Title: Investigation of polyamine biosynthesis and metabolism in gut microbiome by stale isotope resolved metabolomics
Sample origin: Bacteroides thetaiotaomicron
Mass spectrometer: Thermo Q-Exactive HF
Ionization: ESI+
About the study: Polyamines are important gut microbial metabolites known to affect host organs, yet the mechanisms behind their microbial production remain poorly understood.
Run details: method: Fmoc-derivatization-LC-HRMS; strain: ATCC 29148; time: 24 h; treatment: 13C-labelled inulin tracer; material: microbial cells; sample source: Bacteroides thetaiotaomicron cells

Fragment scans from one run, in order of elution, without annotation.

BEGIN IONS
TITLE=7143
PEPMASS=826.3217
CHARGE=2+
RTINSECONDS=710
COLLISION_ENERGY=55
165.070 7
169.006 7
178.078 73
179.086 100
180.089 9
185.001 5
187.017 12
228.043 5
335.084 5
353.095 24
END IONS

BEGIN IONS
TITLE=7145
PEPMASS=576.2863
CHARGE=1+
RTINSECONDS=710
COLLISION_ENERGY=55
72.082 9
94.091 3
178.078 40
179.086 100
180.089 9
207.098 4
207.108 8
285.278 3
297.259 3
494.126 3
END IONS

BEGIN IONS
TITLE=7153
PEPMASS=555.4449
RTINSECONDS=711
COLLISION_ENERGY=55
95.061 7
112.087 3
178.078 56
179.086 100
END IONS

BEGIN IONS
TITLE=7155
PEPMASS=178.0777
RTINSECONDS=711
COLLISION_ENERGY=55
152.062 1
176.062 1
178.078 100
END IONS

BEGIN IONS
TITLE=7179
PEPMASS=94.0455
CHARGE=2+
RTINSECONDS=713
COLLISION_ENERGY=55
53.039 47
55.055 27
66.864 23
67.055 71
71.402 26
75.085 21
91.055 100
92.535 22
105.045 44
148.717 25
END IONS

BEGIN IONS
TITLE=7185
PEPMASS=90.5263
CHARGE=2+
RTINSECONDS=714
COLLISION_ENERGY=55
65.039 22
72.938 19
87.005 29
88.005 20
113.964 100
115.964 54
116.972 23
131.974 26
133.975 16
154.990 15
END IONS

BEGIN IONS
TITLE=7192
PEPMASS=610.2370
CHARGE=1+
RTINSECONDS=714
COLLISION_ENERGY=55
152.062 6
165.070 8
167.086 100
168.089 5
177.070 4
178.078 5
179.086 5
195.081 68
196.084 4
205.076 9
END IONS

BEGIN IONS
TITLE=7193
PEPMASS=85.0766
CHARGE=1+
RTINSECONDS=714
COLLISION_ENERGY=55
58.066 26
61.032 13
67.055 15
68.050 29
85.077 100
END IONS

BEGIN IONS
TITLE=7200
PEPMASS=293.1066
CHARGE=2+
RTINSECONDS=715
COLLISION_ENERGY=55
178.078 81
179.086 100
180.089 11
183.044 15
185.060 7
203.070 46
221.081 14
226.086 7
229.050 9
273.043 7
END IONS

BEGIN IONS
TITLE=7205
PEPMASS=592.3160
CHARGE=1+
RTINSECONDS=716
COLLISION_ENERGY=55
69.071 6
86.097 12
112.076 3
178.078 33
179.086 100
180.089 9
304.870 11
END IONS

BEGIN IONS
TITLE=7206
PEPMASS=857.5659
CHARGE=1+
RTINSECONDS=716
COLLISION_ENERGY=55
69.071 7
77.042 3
84.081 4
86.097 6
91.058 4
93.037 9
112.076 3
178.078 49
179.086 100
180.089 7
END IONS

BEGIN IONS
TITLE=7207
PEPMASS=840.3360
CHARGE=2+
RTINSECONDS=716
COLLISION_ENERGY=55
165.070 4
173.001 4
178.078 75
179.086 100
180.089 18
201.032 10
203.070 12
229.050 6
353.095 4
367.111 8
END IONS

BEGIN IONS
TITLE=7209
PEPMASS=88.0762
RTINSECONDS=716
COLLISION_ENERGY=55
65.936 1
65.967 1
70.066 2
75.942 1
88.076 100
END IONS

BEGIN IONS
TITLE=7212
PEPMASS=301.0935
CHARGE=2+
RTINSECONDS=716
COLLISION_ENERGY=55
84.082 11
131.086 16
133.101 42
165.070 17
178.078 100
179.086 93
180.089 15
202.147 52
304.863 22
304.884 12
END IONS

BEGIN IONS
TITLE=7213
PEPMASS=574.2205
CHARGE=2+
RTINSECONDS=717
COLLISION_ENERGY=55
154.990 6
165.070 8
173.001 9
178.078 83
179.086 100
180.089 10
199.017 6
201.032 16
239.015 5
367.111 9
END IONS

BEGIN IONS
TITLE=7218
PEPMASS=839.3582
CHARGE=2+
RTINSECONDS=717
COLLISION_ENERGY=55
178.078 76
179.086 100
180.089 12
183.044 8
185.060 7
203.070 40
221.081 9
229.050 17
247.060 7
351.138 6
END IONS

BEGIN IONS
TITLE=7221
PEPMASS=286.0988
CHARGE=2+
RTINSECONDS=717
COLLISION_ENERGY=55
57.071 10
171.014 50
171.044 12
178.078 82
179.086 100
180.089 13
189.055 73
206.669 9
207.066 14
241.054 10
END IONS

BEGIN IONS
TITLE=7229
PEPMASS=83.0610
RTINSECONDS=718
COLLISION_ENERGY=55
55.055 4
56.050 97
67.055 2
83.061 100
END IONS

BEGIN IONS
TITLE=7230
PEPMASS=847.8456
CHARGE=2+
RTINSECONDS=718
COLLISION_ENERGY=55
154.990 5
165.070 7
173.001 6
178.078 75
179.086 100
180.089 14
199.017 5
201.032 16
349.100 6
367.110 15
END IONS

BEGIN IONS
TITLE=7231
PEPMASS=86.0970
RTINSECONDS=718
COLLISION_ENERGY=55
58.066 1
60.925 1
69.071 9
70.066 1
86.097 100
END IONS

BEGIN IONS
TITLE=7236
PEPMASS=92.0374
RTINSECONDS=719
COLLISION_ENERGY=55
52.019 100
65.039 15
66.006 12
72.968 11
END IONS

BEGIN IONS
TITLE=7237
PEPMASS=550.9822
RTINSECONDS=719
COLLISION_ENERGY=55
69.071 7
70.074 4
86.097 17
87.100 7
112.076 3
178.078 46
179.086 69
180.090 100
181.093 51
182.096 10
END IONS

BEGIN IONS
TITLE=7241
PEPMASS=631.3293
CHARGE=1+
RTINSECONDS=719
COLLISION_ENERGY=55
84.912 10
85.077 100
178.078 42
179.086 77
203.070 13
241.054 22
255.033 9
259.065 9
273.043 27
304.882 15
END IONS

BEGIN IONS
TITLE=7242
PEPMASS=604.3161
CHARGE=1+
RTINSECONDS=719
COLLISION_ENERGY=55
58.066 100
59.061 16
178.078 12
179.086 40
180.089 8
194.097 6
202.070 4
202.082 11
304.861 5
304.884 6
END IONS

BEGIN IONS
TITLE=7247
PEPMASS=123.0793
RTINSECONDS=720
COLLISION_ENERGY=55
54.035 56
72.938 72
79.055 57
81.045 67
90.948 50
95.050 100
95.061 81
107.061 57
118.035 43
123.081 49
END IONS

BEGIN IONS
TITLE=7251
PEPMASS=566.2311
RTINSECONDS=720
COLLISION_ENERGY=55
178.078 97
179.086 100
180.089 15
183.044 13
185.060 7
203.070 53
221.081 16
229.050 11
241.053 10
273.044 9
END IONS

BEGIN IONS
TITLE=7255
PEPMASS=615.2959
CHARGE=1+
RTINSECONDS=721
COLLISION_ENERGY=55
60.901 3
61.084 3
69.045 100
70.066 2
136.817 3
178.078 12
179.085 28
180.089 3
456.515 3
529.460 3
END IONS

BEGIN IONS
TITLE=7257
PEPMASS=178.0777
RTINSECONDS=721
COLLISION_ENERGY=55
152.062 2
176.062 1
178.078 100
END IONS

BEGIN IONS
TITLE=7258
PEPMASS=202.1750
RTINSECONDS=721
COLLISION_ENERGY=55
65.892 82
69.954 100
99.913 92
121.043 94
147.186 93
176.824 95
END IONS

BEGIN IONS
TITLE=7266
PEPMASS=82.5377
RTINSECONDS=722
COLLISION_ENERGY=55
55.055 5
56.050 100
56.966 7
66.035 2
67.042 2
END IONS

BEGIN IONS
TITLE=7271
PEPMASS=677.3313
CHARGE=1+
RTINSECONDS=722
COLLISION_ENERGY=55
69.071 45
130.159 100
164.970 31
178.078 39
179.086 75
186.850 30
201.119 32
235.926 31
376.809 36
572.518 39
END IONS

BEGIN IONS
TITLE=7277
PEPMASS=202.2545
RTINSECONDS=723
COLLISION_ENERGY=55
85.864 59
95.086 68
105.070 65
106.865 56
119.086 100
133.101 98
END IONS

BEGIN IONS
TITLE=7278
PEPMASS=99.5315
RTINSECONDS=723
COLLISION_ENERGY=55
56.050 7
57.936 6
58.030 100
58.066 3
65.956 4
69.034 47
70.066 6
71.050 5
72.082 4
82.066 20
END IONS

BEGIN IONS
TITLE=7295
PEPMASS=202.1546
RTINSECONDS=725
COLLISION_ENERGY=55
65.917 53
95.086 66
105.070 65
119.086 81
133.101 100
145.101 79
161.133 70
192.772 52
END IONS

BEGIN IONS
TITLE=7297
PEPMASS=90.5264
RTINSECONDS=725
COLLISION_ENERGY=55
65.039 91
65.903 23
72.938 90
87.005 100
88.005 51
END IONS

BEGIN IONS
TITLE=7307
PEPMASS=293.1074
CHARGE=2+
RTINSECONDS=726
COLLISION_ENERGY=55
178.078 77
179.086 100
180.089 13
183.044 14
185.060 9
203.071 48
221.081 16
226.086 9
229.050 13
273.044 8
END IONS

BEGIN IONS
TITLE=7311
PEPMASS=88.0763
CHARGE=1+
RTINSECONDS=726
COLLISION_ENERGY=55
60.973 1
70.066 1
81.060 1
88.076 100
END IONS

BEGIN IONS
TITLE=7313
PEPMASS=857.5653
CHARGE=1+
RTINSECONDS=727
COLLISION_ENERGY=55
69.071 7
75.027 3
77.042 4
84.081 4
86.097 6
93.037 8
112.076 3
178.078 53
179.086 100
180.089 6
END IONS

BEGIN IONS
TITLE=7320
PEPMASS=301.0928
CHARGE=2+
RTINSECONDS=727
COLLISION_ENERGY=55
81.071 17
105.070 14
119.086 13
133.101 16
165.070 17
178.078 82
179.086 100
180.089 20
202.150 65
304.873 43
END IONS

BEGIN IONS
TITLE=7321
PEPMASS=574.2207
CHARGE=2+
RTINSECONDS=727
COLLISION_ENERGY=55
154.990 4
165.070 5
173.001 6
178.078 66
179.086 100
180.089 13
199.016 5
201.032 16
239.015 4
367.111 10
END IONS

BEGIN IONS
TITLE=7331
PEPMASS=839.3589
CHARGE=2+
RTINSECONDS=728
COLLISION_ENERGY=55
178.078 69
179.086 100
180.089 13
183.044 8
185.060 8
203.070 41
221.081 10
229.050 19
247.060 10
351.138 7
END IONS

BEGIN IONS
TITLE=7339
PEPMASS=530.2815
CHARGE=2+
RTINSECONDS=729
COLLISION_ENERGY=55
154.990 4
165.070 5
173.001 6
178.078 51
179.086 100
180.089 9
199.017 4
201.032 15
349.099 5
367.111 13
END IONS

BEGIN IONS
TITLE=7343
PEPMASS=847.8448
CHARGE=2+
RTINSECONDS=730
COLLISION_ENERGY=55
154.990 6
165.070 7
173.001 6
178.078 77
179.086 100
180.089 12
199.017 4
201.032 15
349.100 6
367.111 14
END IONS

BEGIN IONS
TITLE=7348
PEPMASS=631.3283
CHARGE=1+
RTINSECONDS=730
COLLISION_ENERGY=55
84.912 22
85.077 57
178.078 42
179.086 100
203.071 25
241.054 22
259.065 12
273.044 49
304.867 16
354.016 11
END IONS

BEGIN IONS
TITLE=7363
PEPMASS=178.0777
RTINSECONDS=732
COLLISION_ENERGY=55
152.062 1
176.062 1
178.078 100
END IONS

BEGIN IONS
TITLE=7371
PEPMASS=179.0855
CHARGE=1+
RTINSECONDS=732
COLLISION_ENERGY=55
177.070 3
179.086 100
END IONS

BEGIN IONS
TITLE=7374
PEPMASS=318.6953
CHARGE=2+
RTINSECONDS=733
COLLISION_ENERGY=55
67.055 65
81.071 100
93.071 28
95.086 94
107.086 18
109.102 54
113.964 50
121.101 17
123.117 17
131.974 18
END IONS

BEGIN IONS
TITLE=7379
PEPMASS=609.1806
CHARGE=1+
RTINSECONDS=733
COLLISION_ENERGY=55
146.003 62
148.018 63
167.086 56
173.998 38
178.078 71
179.086 100
191.024 88
195.081 49
203.045 40
217.004 49
END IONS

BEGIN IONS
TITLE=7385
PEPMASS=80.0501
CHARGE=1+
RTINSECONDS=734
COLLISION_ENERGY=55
53.003 8
53.039 5
54.035 24
80.050 100
END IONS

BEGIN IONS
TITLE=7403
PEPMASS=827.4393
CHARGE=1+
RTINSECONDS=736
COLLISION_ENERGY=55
71.058 26
178.078 54
179.086 83
207.063 29
280.264 100
281.135 38
304.865 36
323.353 24
365.193 42
631.564 26
END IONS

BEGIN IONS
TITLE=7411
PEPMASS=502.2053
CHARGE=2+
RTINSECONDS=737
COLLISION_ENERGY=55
86.097 3
154.990 4
165.070 4
173.001 3
178.078 42
179.086 100
180.089 5
191.086 2
201.032 7
367.112 3
END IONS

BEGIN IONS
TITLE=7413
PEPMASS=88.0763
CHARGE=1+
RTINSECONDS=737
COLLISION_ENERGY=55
70.066 2
88.076 100
END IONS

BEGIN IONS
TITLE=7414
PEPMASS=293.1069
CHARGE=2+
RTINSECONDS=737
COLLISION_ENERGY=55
110.061 8
151.112 10
178.078 73
179.086 100
180.089 12
183.044 16
203.070 47
221.081 16
229.050 12
247.060 7
END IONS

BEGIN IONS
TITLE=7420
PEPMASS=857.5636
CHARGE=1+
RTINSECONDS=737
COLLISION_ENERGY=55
69.071 6
77.042 4
84.081 4
86.097 6
91.058 4
93.037 9
112.076 4
178.078 51
179.086 100
180.089 5
END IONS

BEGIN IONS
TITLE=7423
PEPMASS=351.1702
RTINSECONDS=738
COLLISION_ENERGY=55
59.032 5
61.011 7
69.071 9
75.027 10
77.042 13
79.022 5
91.058 14
93.037 12
178.078 54
179.086 100
END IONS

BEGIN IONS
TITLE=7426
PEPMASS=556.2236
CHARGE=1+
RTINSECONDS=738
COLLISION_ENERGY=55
95.061 10
112.087 3
178.078 71
179.086 100
180.089 6
END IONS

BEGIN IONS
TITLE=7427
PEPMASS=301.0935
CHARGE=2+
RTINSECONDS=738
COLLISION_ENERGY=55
57.071 22
81.071 23
95.086 27
105.070 23
129.019 23
133.102 27
178.078 100
179.086 99
202.999 35
203.011 40
END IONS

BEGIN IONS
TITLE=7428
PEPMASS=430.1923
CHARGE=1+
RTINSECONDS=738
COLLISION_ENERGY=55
57.071 39
120.081 20
151.076 50
178.078 29
179.086 52
203.781 100
221.083 21
304.872 67
309.788 20
427.201 23
END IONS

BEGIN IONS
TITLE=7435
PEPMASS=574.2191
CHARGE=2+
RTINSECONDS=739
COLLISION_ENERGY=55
154.991 6
165.070 5
173.001 7
178.078 73
179.086 100
180.089 13
199.017 6
201.032 16
239.015 5
367.112 7
END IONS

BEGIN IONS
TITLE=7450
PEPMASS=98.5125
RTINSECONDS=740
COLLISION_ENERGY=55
55.055 94
56.050 100
56.943 57
56.966 73
57.046 98
57.936 89
70.066 70
72.938 90
81.045 72
82.066 55
END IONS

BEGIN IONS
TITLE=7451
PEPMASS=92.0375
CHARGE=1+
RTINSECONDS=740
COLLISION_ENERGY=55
52.019 100
61.060 13
65.039 33
74.037 10
89.003 26
END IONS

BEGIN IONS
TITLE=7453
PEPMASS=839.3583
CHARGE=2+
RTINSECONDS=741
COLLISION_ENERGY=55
178.078 72
179.086 100
180.089 9
183.044 7
185.060 7
203.070 38
221.081 10
226.087 6
229.050 15
247.061 9
END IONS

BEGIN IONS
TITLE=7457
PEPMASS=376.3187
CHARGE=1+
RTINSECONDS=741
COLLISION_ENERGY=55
55.928 27
65.928 33
74.875 25
156.861 26
303.738 31
304.860 60
304.882 100
END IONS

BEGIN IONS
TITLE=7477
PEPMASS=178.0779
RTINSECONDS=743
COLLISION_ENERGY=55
152.062 2
176.062 1
178.078 100
END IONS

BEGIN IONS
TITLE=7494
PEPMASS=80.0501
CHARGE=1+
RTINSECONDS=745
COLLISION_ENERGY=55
52.019 4
53.039 5
54.035 25
60.899 3
80.050 100
END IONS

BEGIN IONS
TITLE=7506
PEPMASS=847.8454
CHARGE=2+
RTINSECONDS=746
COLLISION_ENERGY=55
154.991 6
165.070 6
178.078 81
179.086 100
180.089 12
199.017 5
201.032 16
202.740 6
349.100 6
367.111 15
END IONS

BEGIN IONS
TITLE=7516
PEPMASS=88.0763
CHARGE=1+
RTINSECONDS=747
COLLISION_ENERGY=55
54.045 1
60.935 1
70.066 1
88.076 100
END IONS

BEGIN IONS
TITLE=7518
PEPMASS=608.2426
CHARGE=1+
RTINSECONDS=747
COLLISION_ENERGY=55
91.055 5
121.065 66
146.003 5
178.078 44
179.086 100
180.089 10
181.065 7
191.024 4
234.076 6
304.864 4
END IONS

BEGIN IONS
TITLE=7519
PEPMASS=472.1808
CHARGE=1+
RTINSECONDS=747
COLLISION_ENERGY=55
69.071 2
134.046 13
152.057 2
165.023 6
167.026 2
178.078 72
179.086 100
180.089 10
182.050 44
194.050 5
END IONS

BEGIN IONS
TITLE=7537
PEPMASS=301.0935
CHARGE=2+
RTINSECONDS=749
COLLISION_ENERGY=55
67.055 44
91.055 50
93.070 40
95.086 57
105.070 47
119.086 47
121.101 51
133.101 49
178.078 80
179.086 100
END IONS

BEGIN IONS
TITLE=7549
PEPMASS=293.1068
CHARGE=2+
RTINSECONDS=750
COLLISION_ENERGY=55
95.050 26
178.078 88
179.086 100
180.089 11
183.044 15
203.070 51
221.081 13
226.087 9
229.050 11
247.061 8
END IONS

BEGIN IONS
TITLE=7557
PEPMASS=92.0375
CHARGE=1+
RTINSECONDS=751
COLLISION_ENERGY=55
52.019 100
59.931 23
62.930 24
65.039 63
74.977 13
89.003 35
END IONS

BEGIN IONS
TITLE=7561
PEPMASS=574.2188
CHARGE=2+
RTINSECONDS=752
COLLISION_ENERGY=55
154.990 5
165.070 6
170.985 3
173.001 8
178.078 75
179.086 100
180.089 13
201.032 13
239.015 5
367.111 5
END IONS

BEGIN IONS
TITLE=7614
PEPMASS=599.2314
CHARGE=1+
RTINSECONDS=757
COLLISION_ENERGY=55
68.065 12
113.114 11
178.078 61
179.086 100
184.021 10
203.904 25
203.916 28
304.879 30
354.900 12
425.835 11
END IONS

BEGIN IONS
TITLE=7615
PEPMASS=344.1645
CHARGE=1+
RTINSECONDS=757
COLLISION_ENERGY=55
61.004 33
80.941 34
81.975 32
106.087 63
111.008 41
139.003 62
178.078 52
179.086 100
180.820 34
309.060 37
END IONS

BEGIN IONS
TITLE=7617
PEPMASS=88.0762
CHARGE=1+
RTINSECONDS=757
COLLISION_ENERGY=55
50.949 1
65.966 1
70.066 2
88.076 100
END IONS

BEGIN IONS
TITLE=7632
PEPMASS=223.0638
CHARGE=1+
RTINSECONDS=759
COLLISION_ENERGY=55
55.055 61
69.071 72
81.071 60
91.055 52
93.070 59
95.086 60
165.070 55
181.065 100
195.081 52
209.012 67
END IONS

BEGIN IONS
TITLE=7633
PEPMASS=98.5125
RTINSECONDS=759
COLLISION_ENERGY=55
55.055 33
56.050 100
56.943 37
57.046 63
57.936 39
70.066 39
71.061 33
72.938 70
81.046 96
82.066 67
END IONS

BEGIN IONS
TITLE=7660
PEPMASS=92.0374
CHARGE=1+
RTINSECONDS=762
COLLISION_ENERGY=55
51.049 10
52.019 100
54.052 10
65.039 24
82.930 13
87.008 10
89.003 24
END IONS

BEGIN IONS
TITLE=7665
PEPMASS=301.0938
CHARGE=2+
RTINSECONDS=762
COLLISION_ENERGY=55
57.071 55
62.061 92
71.086 30
81.070 28
95.086 23
178.078 71
179.086 100
204.649 54
304.863 26
304.884 20
END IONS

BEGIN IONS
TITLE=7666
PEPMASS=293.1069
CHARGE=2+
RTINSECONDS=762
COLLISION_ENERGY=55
95.050 12
178.078 87
179.086 100
183.044 12
203.070 52
203.441 26
221.081 16
229.050 15
251.047 10
304.869 17
END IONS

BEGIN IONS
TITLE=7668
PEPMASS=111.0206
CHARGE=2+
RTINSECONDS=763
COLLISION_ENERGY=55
68.050 32
69.046 36
69.071 13
70.066 100
83.061 25
88.005 20
97.010 20
99.513 9
115.965 16
203.807 30
END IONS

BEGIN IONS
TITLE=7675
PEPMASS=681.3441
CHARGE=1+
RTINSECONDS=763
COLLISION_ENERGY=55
122.084 2
139.087 4
163.123 38
178.078 49
179.086 100
180.089 6
END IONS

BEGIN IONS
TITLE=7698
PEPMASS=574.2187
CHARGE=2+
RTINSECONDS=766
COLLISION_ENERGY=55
165.070 9
173.001 9
177.071 4
178.078 73
179.086 100
180.089 10
199.017 6
201.032 18
208.982 4
367.111 10
END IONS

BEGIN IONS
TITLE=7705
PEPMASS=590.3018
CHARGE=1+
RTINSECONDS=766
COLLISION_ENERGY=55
60.937 6
60.958 5
86.097 10
178.078 48
179.086 100
184.979 5
309.325 6
320.090 6
351.887 6
539.026 6
END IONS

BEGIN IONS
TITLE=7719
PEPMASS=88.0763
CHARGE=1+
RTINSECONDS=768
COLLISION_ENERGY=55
61.082 1
65.939 1
70.066 3
71.973 1
88.076 100
END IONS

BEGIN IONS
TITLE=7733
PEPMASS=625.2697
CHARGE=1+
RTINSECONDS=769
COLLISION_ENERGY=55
121.065 43
164.071 12
178.078 43
178.118 5
179.086 100
180.089 8
304.878 6
311.293 6
340.358 5
516.414 5
END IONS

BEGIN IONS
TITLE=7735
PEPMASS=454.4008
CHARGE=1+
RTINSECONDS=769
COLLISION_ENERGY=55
66.891 59
80.971 58
95.086 61
133.101 62
168.076 59
174.006 71
178.078 70
179.086 100
268.962 59
319.827 61
END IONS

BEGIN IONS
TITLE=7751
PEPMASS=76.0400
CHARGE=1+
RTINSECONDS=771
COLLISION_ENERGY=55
55.875 8
58.030 23
59.037 59
65.754 8
65.788 10
65.832 10
65.850 10
68.481 9
68.531 9
76.040 100
END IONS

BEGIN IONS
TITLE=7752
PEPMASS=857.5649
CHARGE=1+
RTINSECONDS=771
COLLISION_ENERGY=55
69.071 6
75.027 3
77.042 3
84.081 4
86.097 6
91.058 3
93.037 8
178.078 60
179.086 100
180.089 7
END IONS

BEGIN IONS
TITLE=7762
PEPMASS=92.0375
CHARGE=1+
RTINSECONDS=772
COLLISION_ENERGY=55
52.019 100
59.931 13
65.039 43
89.003 20
END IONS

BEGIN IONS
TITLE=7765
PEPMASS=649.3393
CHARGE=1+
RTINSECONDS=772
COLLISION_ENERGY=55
59.061 84
65.883 38
77.103 32
119.893 32
178.078 66
179.086 100
241.014 40
256.917 32
332.952 35
364.286 34
END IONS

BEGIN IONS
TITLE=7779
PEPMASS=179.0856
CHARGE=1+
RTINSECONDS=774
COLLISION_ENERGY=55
177.070 3
179.086 100
END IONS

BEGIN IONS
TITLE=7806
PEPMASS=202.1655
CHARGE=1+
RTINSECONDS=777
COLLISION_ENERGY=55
60.891 35
65.885 29
82.100 31
82.925 30
97.093 34
120.056 42
121.043 49
134.072 63
161.082 100
175.098 32
END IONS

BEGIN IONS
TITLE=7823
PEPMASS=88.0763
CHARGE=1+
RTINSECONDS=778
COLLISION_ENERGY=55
60.045 1
70.066 3
88.076 100
END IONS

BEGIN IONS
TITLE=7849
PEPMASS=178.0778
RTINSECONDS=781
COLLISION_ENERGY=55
152.062 1
176.062 1
178.078 100
END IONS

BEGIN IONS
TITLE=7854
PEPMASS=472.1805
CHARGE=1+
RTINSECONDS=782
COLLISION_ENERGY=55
134.046 8
152.057 3
165.023 5
178.078 63
179.086 100
180.089 7
182.050 34
194.050 6
304.865 5
END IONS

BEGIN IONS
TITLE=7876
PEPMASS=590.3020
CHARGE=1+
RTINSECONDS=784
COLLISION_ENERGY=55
59.061 8
85.894 6
178.078 43
179.086 100
180.089 7
294.915 8
304.866 8
439.893 6
453.154 7
482.121 7
END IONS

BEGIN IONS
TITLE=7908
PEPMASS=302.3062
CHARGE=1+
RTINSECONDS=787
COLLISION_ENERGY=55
57.062 9
57.071 10
60.998 8
99.064 9
101.071 16
102.074 12
155.811 8
165.070 9
203.914 38
302.306 100
END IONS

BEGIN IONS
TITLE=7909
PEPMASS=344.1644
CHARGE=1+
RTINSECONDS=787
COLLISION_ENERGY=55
51.008 33
57.071 49
139.003 100
178.078 59
179.086 94
226.098 36
271.962 38
276.228 35
313.101 70
314.107 49
END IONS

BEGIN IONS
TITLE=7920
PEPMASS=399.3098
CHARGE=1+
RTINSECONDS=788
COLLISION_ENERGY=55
69.071 63
81.071 66
83.086 50
95.086 38
98.097 36
165.070 69
178.078 31
304.875 100
END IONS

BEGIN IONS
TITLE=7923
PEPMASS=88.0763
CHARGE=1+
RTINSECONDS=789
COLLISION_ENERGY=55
68.906 1
70.066 2
88.076 100
END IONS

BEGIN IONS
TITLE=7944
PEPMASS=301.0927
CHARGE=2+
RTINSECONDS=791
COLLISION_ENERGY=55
57.071 49
70.836 23
80.381 25
81.071 30
98.061 25
100.067 52
101.071 25
178.078 100
179.086 87
208.496 29
END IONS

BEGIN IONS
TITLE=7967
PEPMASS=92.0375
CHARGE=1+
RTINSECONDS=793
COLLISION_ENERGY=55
52.019 100
59.931 15
65.027 14
65.039 25
66.035 16
84.910 14
89.003 38
END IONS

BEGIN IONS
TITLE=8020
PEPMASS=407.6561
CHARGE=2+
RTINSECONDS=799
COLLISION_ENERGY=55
57.071 58
65.934 16
73.614 13
91.055 17
119.086 15
147.117 100
203.319 39
203.331 28
304.872 41
448.981 15
END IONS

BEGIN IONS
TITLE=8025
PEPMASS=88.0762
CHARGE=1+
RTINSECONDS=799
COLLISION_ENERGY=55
66.073 1
70.066 3
88.076 100
END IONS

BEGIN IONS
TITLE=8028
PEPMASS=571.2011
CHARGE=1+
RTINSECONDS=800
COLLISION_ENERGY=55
65.935 24
81.035 23
178.078 97
179.087 100
180.089 44
233.150 22
240.984 35
304.865 61
351.259 23
500.667 22
END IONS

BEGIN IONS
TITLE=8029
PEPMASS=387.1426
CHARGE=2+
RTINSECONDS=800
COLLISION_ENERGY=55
57.071 62
83.050 10
105.070 11
119.086 14
147.117 100
148.121 9
165.070 22
320.924 10
448.986 16
505.048 8
END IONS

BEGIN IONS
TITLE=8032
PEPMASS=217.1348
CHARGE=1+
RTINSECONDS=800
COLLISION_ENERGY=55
57.071 71
72.938 61
89.964 100
90.948 41
113.964 48
128.964 30
138.995 76
146.974 35
159.969 39
172.006 36
END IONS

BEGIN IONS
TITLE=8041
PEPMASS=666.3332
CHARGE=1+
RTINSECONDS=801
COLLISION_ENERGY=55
57.071 85
60.958 34
83.050 77
147.117 88
179.086 62
211.943 34
327.079 67
328.082 100
329.085 54
337.024 96
END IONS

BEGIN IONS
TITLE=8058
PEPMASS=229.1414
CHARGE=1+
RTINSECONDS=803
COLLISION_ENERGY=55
55.055 73
55.933 43
67.055 100
69.071 43
81.071 79
95.086 99
109.102 62
119.060 44
134.942 47
229.142 69
END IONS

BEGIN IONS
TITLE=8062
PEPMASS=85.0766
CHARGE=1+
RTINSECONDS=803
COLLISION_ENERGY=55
56.050 13
58.066 29
66.986 6
68.050 29
85.077 100
END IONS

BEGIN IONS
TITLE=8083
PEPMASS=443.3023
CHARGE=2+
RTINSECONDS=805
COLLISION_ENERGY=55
81.071 45
84.081 12
95.086 14
102.092 38
120.058 100
122.055 20
123.117 19
146.073 10
179.085 11
283.264 45
END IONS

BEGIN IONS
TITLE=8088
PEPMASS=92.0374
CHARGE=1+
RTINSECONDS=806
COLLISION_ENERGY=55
52.019 100
65.039 28
89.002 35
END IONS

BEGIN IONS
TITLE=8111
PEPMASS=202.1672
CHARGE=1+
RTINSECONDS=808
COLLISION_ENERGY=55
65.892 33
93.045 48
119.086 41
120.056 79
121.064 47
134.071 95
161.082 95
162.090 100
169.909 34
175.098 49
END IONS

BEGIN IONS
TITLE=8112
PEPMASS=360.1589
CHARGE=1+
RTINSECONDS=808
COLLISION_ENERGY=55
57.071 30
74.064 27
121.065 45
124.892 27
129.018 100
185.795 26
192.008 38
208.801 39
304.873 60
335.036 30
END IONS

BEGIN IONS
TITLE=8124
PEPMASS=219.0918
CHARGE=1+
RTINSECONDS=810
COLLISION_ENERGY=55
81.071 3
107.086 3
121.102 6
169.065 16
178.065 22
179.061 3
196.076 100
197.079 6
203.143 11
219.091 3
END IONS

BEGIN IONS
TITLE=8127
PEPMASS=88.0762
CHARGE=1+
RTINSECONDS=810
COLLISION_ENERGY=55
68.909 1
70.066 3
88.076 100
END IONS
